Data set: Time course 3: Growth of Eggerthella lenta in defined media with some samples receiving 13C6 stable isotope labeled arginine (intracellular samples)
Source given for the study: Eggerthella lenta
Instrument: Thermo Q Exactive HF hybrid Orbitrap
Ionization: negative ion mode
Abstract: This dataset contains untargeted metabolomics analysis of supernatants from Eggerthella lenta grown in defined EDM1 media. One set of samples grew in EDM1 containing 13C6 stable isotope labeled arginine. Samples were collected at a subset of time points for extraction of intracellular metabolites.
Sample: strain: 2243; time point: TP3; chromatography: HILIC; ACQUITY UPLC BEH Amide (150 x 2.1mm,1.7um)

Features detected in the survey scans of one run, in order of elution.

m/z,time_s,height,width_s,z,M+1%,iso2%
119.0542,333,3.4e4,52,-,-,-
192.9109,333,2.7e4,52,-,-,-
112.9882,333,2.0e4,6,-,-,-
146.9717,333,1.9e4,16,-,-,-
387.8431,334,1.7e4,105,-,-,-
190.8820,334,1.6e4,8,-,-,-
112.9645,334,1.5e4,5,-,-,-
214.9395,334,1.5e4,9,-,-,-
128.0616,334,1.3e4,17,-,-,-
134.8945,334,1.3e4,31,-,-,-
190.9787,334,1.9e4,11,-,-,-
271.9215,334,1.4e4,19,-,-,-
100.9045,334,1.3e4,13,-,-,-
187.8156,336,2.5e4,6,-,-,-
189.8118,337,1.6e4,7,-,-,-
130.0510,338,1.3e5,4,-,-,-
212.0163,338,1.7e4,8,-,-,-
124.9840,339,4.4e4,28,-,-,-
146.0282,339,3.9e4,23,-,-,-
93.0080,339,4.1e4,219,-,-,-
146.9070,339,1.3e4,7,-,-,-
146.9328,342,1.8e4,22,-,-,-
116.0718,343,1.3e5,25,-,-,-
101.9809,343,2.4e4,69,-,-,-
277.1671,343,2.3e4,2,-,-,-
112.9634,343,2.2e4,18,-,-,-
187.8705,343,1.5e4,8,-,-,-
91.0071,344,2.4e4,15,-,-,-
167.8891,345,2.0e4,44,-,-,-
242.0157,345,1.3e4,37,-,-,-
341.8361,345,2.3e4,34,-,-,-
191.9285,345,1.8e4,16,-,-,-
84.0092,346,4.3e4,52,-,-,-
283.0971,346,3.3e4,4,-,-,-
165.8918,346,2.7e4,33,-,-,-
305.0792,346,2.7e4,4,-,-,-
288.0889,346,2.4e4,3,-,-,-
366.0318,346,2.2e4,4,-,-,-
189.9045,346,1.9e4,17,-,-,-
156.0303,346,1.6e4,8,-,-,-
111.0201,347,1.4e5,13,-,-,-
212.0197,347,2.3e4,41,-,-,-
162.8005,347,1.5e4,15,-,-,-
214.8221,347,1.5e4,25,-,-,-
146.9687,348,1.6e4,4,-,-,-
100.9051,348,1.5e4,20,-,-,-
148.0438,348,4.4e4,77,-,-,-
236.9009,348,2.3e4,40,-,-,-
118.0510,349,1.7e5,7,-,-,-
61.9797,349,3.9e4,6,-,-,-
187.9103,349,2.7e4,13,-,-,-
273.1282,352,1.6e5,9,1,12,8
94.9809,352,9.0e4,6,-,-,-
189.8537,354,2.0e4,4,-,-,-
91.0003,354,1.9e4,8,-,-,-
162.9400,354,1.5e4,9,-,-,-
165.0226,355,1.0e5,66,-,-,-
240.9111,355,6.5e4,108,-,-,-
264.9475,355,2.9e4,71,-,-,-
112.9634,355,2.0e4,17,-,-,-
173.0456,355,1.6e4,8,-,-,-
146.9331,355,1.6e4,8,-,-,-
358.8468,355,1.5e4,12,-,-,-
116.9286,356,1.9e5,8,-,-,-
118.0510,356,1.7e5,5,-,-,-
111.0201,356,1.6e5,15,-,-,-
87.0088,356,3.6e4,41,-,-,-
119.0170,356,2.2e4,53,-,-,-
187.9077,357,3.2e4,5,-,-,-
113.0080,357,2.2e4,19,-,-,-
212.1317,357,2.2e4,36,-,-,-
146.9718,357,1.8e4,32,-,-,-
162.8789,358,1.4e4,11,-,-,-
187.8162,358,2.6e4,8,-,-,-
189.8114,358,1.8e4,7,-,-,-
212.1294,359,1.9e4,4,-,-,-
283.0827,359,1.7e4,4,-,-,-
187.8575,360,5.0e4,5,-,-,-
189.8544,360,2.4e4,5,-,-,-
140.9862,364,7.4e4,35,-,-,-
91.0195,364,6.0e4,23,-,-,-
116.9286,364,1.9e5,7,-,-,-
116.0718,364,1.2e5,8,-,-,-
63.9926,364,1.8e4,57,-,-,-
168.9866,364,1.3e4,17,-,-,-
89.0245,365,1.3e5,11,-,-,-
146.9721,366,1.6e4,15,-,-,-
187.8128,367,3.5e4,14,-,-,-
162.8023,367,2.1e4,8,-,-,-
189.8087,367,2.1e4,10,-,-,-
190.8786,367,1.4e4,14,-,-,-
118.0510,368,1.8e5,21,-,-,-
111.0201,368,1.4e5,5,-,-,-
187.8711,368,2.2e4,12,-,-,-
189.8664,368,1.9e4,8,-,-,-
147.9631,368,1.3e4,38,-,-,-
143.8652,369,1.7e5,73,-,-,-
116.0718,369,1.2e5,49,-,-,-
188.8617,369,7.1e4,87,-,-,-
187.9090,369,4.2e4,10,-,-,-
398.7949,369,3.1e4,40,-,-,-
189.9057,369,2.4e4,10,-,-,-
190.9761,369,1.7e4,27,-,-,-
159.8788,369,1.4e4,13,-,-,-
214.9370,369,1.3e4,8,-,-,-
170.9970,370,9.6e4,4,-,-,-
145.8623,370,2.5e4,32,-,-,-
187.8514,370,2.3e4,14,-,-,-
160.8066,370,2.3e4,8,-,-,-
189.8120,370,2.1e4,4,-,-,-
212.0211,370,2.1e4,5,-,-,-
116.9971,370,1.3e4,17,-,-,-
190.8822,370,1.3e4,5,-,-,-
408.8236,371,5.3e4,59,-,-,-
267.0737,371,3.8e4,4,-,-,-
385.8740,371,3.0e4,42,-,-,-
134.8941,371,1.6e4,18,-,-,-
124.9841,372,1.4e5,4,-,-,-
326.9037,372,4.6e4,40,-,-,-
175.9813,372,2.9e4,5,-,-,-
174.9562,372,2.3e4,68,-,-,-
142.9818,372,2.0e4,32,-,-,-
200.0234,372,1.6e4,32,-,-,-
148.9702,372,1.5e4,40,-,-,-
462.8056,372,1.3e4,41,-,-,-
184.0325,373,1.0e5,3,-,-,-
279.0576,373,8.1e4,3,-,-,-
157.0134,373,6.1e4,3,-,-,-
306.0767,373,6.0e4,3,-,-,-
252.0386,373,5.3e4,3,-,-,-
254.0358,373,3.2e4,3,-,-,-
281.0546,373,2.5e4,3,-,-,-
486.7669,373,2.2e4,106,-,-,-
97.9651,373,2.1e4,4,-,-,-
129.9944,373,1.8e4,4,-,-,-
129.9758,374,8.3e4,75,-,-,-
146.9688,374,1.9e4,36,-,-,-
235.9537,374,1.5e4,22,-,-,-
61.9796,375,4.8e4,8,-,-,-
90.9873,376,4.8e4,10,-,-,-
191.9286,376,2.0e4,19,-,-,-
110.0248,376,1.4e4,14,-,-,-
241.8992,376,1.2e5,21,1,5,-
94.9171,376,1.5e4,10,-,-,-
180.9732,377,2.2e4,28,-,-,-
258.9161,378,1.0e5,111,-,-,-
128.8781,378,8.4e4,43,-,-,-
122.8940,378,3.2e4,8,-,-,-
160.8789,378,3.1e4,22,-,-,-
162.8762,378,2.9e4,11,-,-,-
259.1124,378,2.0e4,6,-,-,-
117.0423,378,1.5e4,41,-,-,-
130.9575,378,1.4e4,43,-,-,-
132.8959,378,1.3e4,41,-,-,-
140.9862,379,7.5e4,28,-,-,-
102.9569,379,5.0e4,40,-,-,-
187.8709,379,2.7e4,16,-,-,-
381.9152,379,1.7e4,12,-,-,-
195.9061,379,1.4e4,10,-,-,-
230.8822,380,1.3e4,46,-,-,-
172.9580,382,2.1e4,26,-,-,-
162.8310,382,1.5e4,11,-,-,-
116.9286,383,1.6e5,11,-,-,-
189.8661,383,2.5e4,13,-,-,-
332.8048,383,1.9e4,17,-,-,-
208.9348,383,1.8e4,16,-,-,-
400.7923,383,1.4e4,40,-,-,-
196.8944,384,2.0e4,43,-,-,-
187.8511,384,2.5e4,14,-,-,-
394.8912,384,1.9e4,26,-,-,-
273.8914,384,1.5e4,26,-,-,-
358.8468,384,1.4e4,6,-,-,-
340.8360,388,5.9e4,106,-,-,-
164.9570,388,2.1e4,19,-,-,-
188.8948,388,1.3e4,19,-,-,-
124.8912,388,1.3e4,21,-,-,-
212.1336,389,1.7e4,12,-,-,-
113.0086,389,1.5e4,7,-,-,-
187.8117,390,3.9e4,8,-,-,-
168.9811,390,2.0e4,28,-,-,-
160.8338,390,2.0e4,9,-,-,-
212.0163,390,1.7e4,4,-,-,-
272.8831,390,1.5e4,16,-,-,-
168.8871,390,9.3e4,21,-,-,-
173.0044,390,3.5e4,41,-,-,-
122.8941,390,3.4e4,12,-,-,-
113.0076,390,1.8e4,11,-,-,-
289.8860,390,1.7e4,5,-,-,-
132.8962,390,1.7e4,11,-,-,-
336.8916,390,1.5e4,7,-,-,-
191.9284,390,1.4e4,7,-,-,-
125.8993,390,1.4e4,14,-,-,-
128.8781,393,1.1e5,11,-,-,-
138.8602,393,5.4e4,61,-,-,-
90.9880,393,5.4e4,28,-,-,-
61.9796,393,4.4e4,10,-,-,-
186.8977,393,3.6e4,21,-,-,-
378.8103,393,2.4e4,50,-,-,-
104.9539,393,1.9e4,25,-,-,-
112.9642,393,1.5e4,10,-,-,-
338.8597,393,1.4e4,4,-,-,-
168.8364,393,1.4e4,13,-,-,-
136.9098,393,9.8e4,97,-,-,-
335.8914,393,9.2e4,32,-,-,-
212.8849,393,6.4e4,21,-,-,-
330.8074,393,3.3e4,41,-,-,-
138.9069,393,3.2e4,42,-,-,-
331.9329,393,3.0e4,32,-,-,-
122.9756,393,2.6e4,10,-,-,-
472.8343,393,1.9e4,26,-,-,-
267.8482,394,1.9e5,5,-,-,-
357.8809,394,6.0e4,3,-,-,-
162.8474,394,5.0e4,3,-,-,-
167.8367,394,4.4e4,4,-,-,-
316.8333,394,4.1e4,3,-,-,-
359.8776,394,4.0e4,4,-,-,-
112.9993,394,2.6e4,11,-,-,-
116.9965,394,1.4e4,6,-,-,-
160.8778,395,9.7e4,5,-,-,-
162.8756,395,8.3e4,3,-,-,-
119.9470,395,7.7e4,42,-,-,-
162.8313,395,5.6e4,5,-,-,-
160.8362,395,5.2e4,4,-,-,-
121.9441,395,3.1e4,34,-,-,-
184.0075,395,2.8e4,42,-,-,-
162.8006,395,1.1e5,9,-,-,-
221.9030,395,1.0e5,10,-,-,-
159.8452,395,9.9e4,10,-,-,-
96.9222,395,7.3e4,3,-,-,-
154.9283,395,6.1e4,2,-,-,-
88.0405,395,3.0e4,6,-,-,-
171.8314,396,2.7e4,4,-,-,-
283.8173,397,1.8e5,7,-,-,-
64.4553,397,1.4e5,6,-,-,-
63.9560,397,1.4e5,6,-,-,-
259.8225,397,1.3e5,4,-,-,-
223.8394,397,8.4e4,7,-,-,-
70.9461,397,7.6e4,6,-,-,-
142.9729,397,6.5e4,5,-,-,-
148.0438,397,4.5e4,16,-,-,-
199.7940,397,1.5e5,7,-,-,-
222.8503,397,9.2e4,6,-,-,-
72.9432,397,6.7e4,7,-,-,-
140.9758,397,6.7e4,5,-,-,-
254.8267,397,6.6e4,5,-,-,-
196.8772,397,6.1e4,7,-,-,-
191.8166,397,5.6e4,6,-,-,-
87.9727,397,5.1e4,3,-,-,-
64.9555,397,5.0e4,6,-,-,-
220.8455,397,4.6e4,7,-,-,-
222.8427,397,4.6e4,8,-,-,-
217.8500,397,3.7e4,7,-,-,-
193.9792,397,3.5e4,3,-,-,-
220.8533,398,1.2e5,5,-,-,-
295.8738,398,3.8e4,5,-,-,-
232.8538,399,2.0e5,6,-,-,-
285.8143,399,1.9e5,7,-,-,-
158.8629,399,1.0e5,4,-,-,-
64.4563,399,1.0e5,6,-,-,-
215.8765,399,9.8e4,5,-,-,-
199.8192,399,8.6e4,6,-,-,-
64.9546,399,5.1e4,6,-,-,-
172.0980,399,3.5e4,7,-,-,-
234.8510,399,1.7e5,5,-,-,-
111.0200,399,1.6e5,32,-,-,-
255.8993,399,1.6e5,5,-,-,-
202.8024,399,1.5e5,7,-,-,-
98.0248,399,1.4e5,6,-,-,-
63.9571,399,1.0e5,6,-,-,-
133.0667,399,6.9e4,9,-,-,-
91.0200,399,6.1e4,19,-,-,-
146.0459,399,5.6e4,9,-,-,-
184.8766,399,5.4e4,7,-,-,-
196.5850,399,4.3e4,11,-,-,-
118.4277,399,2.8e4,6,-,-,-
170.8482,400,1.9e5,5,-,-,-
301.8634,400,1.9e5,7,-,-,-
118.0510,400,1.9e5,21,-,-,-
178.8340,400,1.3e5,6,-,-,-
177.8368,400,1.1e5,6,-,-,-
199.7885,400,7.5e4,7,-,-,-
198.5942,400,6.7e4,4,-,-,-
287.8114,400,6.2e4,7,-,-,-
197.0269,400,6.0e4,10,-,-,-
166.8661,400,5.3e4,7,-,-,-
99.0089,400,5.3e4,37,-,-,-
319.8276,400,5.0e4,8,-,-,-
195.0417,400,4.8e4,8,-,-,-
88.0041,400,3.4e4,13,-,-,-
262.8131,400,3.4e4,6,-,-,-
255.7431,400,7.7e4,4,-,-,-
176.0387,400,6.3e4,6,-,-,-
129.0193,400,5.1e4,8,-,-,-
153.8352,401,4.1e4,4,-,-,-
177.8449,401,3.0e4,6,-,-,-
166.8362,402,1.9e5,6,-,-,-
168.8322,402,9.0e4,6,-,-,-
96.9602,402,3.4e4,9,-,-,-
117.0217,402,3.2e4,7,-,-,-
90.9878,402,5.0e4,12,-,-,-
154.9283,402,4.0e4,4,-,-,-
165.8439,403,1.2e5,8,-,-,-
199.8521,403,1.0e5,5,-,-,-
195.7975,403,8.2e4,4,-,-,-
161.9137,403,4.2e4,5,-,-,-
134.8977,403,4.1e4,4,-,-,-
102.9488,403,3.2e4,8,-,-,-
159.8545,403,2.7e4,4,-,-,-
217.8542,404,5.9e4,4,-,-,-
390.6820,404,4.8e4,3,-,-,-
417.6443,404,1.6e5,4,-,-,-
440.6611,404,1.1e5,4,-,-,-
128.8781,404,3.5e4,5,-,-,-
438.6643,405,1.1e5,4,-,-,-
208.8368,405,9.2e4,7,-,-,-
442.6580,405,7.5e4,3,-,-,-
207.8918,405,6.3e4,11,-,-,-
436.6675,405,6.1e4,3,-,-,-
205.8939,405,6.1e4,10,-,-,-
419.6416,405,6.1e4,3,-,-,-
253.7942,405,5.8e4,4,-,-,-
140.8786,405,5.6e4,9,-,-,-
186.8655,405,5.1e4,9,-,-,-
166.8947,405,4.0e4,7,-,-,-
418.6055,405,3.7e4,3,-,-,-
201.7476,405,3.6e4,4,-,-,-
184.8685,405,1.9e5,9,-,-,-
277.7702,405,1.6e5,3,-,-,-
211.8310,405,1.6e5,9,-,-,-
443.6784,405,1.4e5,3,-,-,-
138.8815,405,9.6e4,9,-,-,-
206.8401,405,9.3e4,8,-,-,-
467.7158,405,8.8e4,2,-,-,-
183.8346,405,7.0e4,9,-,-,-
174.8872,405,6.3e4,4,-,-,-
187.8611,405,4.7e4,6,-,-,-
272.7681,405,4.2e4,3,-,-,-
214.8595,405,3.9e4,3,-,-,-
104.9039,405,1.7e4,3,-,-,-
279.7674,406,1.7e5,2,-,-,-
317.8306,406,1.7e5,3,-,-,-
164.8976,406,1.3e5,4,-,-,-
169.8341,406,1.1e5,4,-,-,-
167.8367,406,7.3e4,4,-,-,-
281.7645,406,6.4e4,5,-,-,-
180.8998,406,5.1e4,4,-,-,-
83.9817,406,1.6e4,3,-,-,-
121.9046,407,1.6e5,10,-,-,-
108.9020,407,1.4e5,4,-,-,-
114.9341,407,1.2e5,9,-,-,-
192.9002,407,1.2e5,2,-,-,-
219.8627,407,8.3e4,3,-,-,-
120.9077,407,6.8e4,3,-,-,-
223.8395,407,6.3e4,2,-,-,-
213.8737,407,5.8e4,3,-,-,-
200.8589,407,5.5e4,4,-,-,-
117.9132,407,4.5e4,2,-,-,-
137.8981,407,3.5e4,5,-,-,-
234.8505,407,3.4e4,2,-,-,-
194.9059,407,1.9e5,2,-,-,-
225.8974,407,1.2e5,3,-,-,-
174.9262,407,1.1e5,3,-,-,-
110.8991,407,9.7e4,3,-,-,-
171.9318,407,5.3e4,3,-,-,-
233.9306,407,4.9e4,4,-,-,-
132.8679,407,4.9e4,3,-,-,-
184.0074,407,4.3e4,6,-,-,-
97.9315,407,3.2e4,2,-,-,-
94.9807,407,2.7e4,4,-,-,-
175.9246,407,2.5e4,2,-,-,-
130.9364,407,2.4e4,3,-,-,-
263.9971,408,1.7e5,2,-,-,-
371.0055,408,8.7e4,2,-,-,-
68.9958,408,7.7e4,4,-,-,-
165.0225,408,6.3e4,7,-,-,-
105.9894,408,5.1e4,4,-,-,-
370.8153,409,3.7e4,3,-,-,-
583.8789,409,1.6e4,3,-,-,-
128.9858,409,1.4e5,3,-,-,-
248.0332,409,8.9e4,4,-,-,-
415.9563,409,2.4e4,4,-,-,-
147.0452,409,1.9e4,4,-,-,-
632.7289,411,1.1e5,9,1,10,-
202.9291,411,9.6e4,4,-,-,-
132.9235,411,9.1e4,8,-,-,-
466.8036,411,8.6e4,10,1,9,15
378.2038,411,4.3e4,4,-,-,-
759.6698,411,2.8e4,6,1,58,-
132.9619,411,1.9e4,4,-,-,-
158.9391,411,1.8e4,6,-,-,-
133.9236,411,1.7e4,6,-,-,-
716.6908,411,7.4e4,8,1,33,-
800.6522,411,6.6e4,7,-,-,-
843.6325,411,3.5e4,6,1,59,-
130.9849,411,3.0e4,5,-,-,-
91.0002,411,1.5e4,7,-,-,-
720.6876,411,1.4e4,7,-,-,-
300.8785,411,1.3e4,9,-,-,-
884.6138,412,3.9e4,6,1,61,74
842.6336,412,2.0e4,6,-,-,-
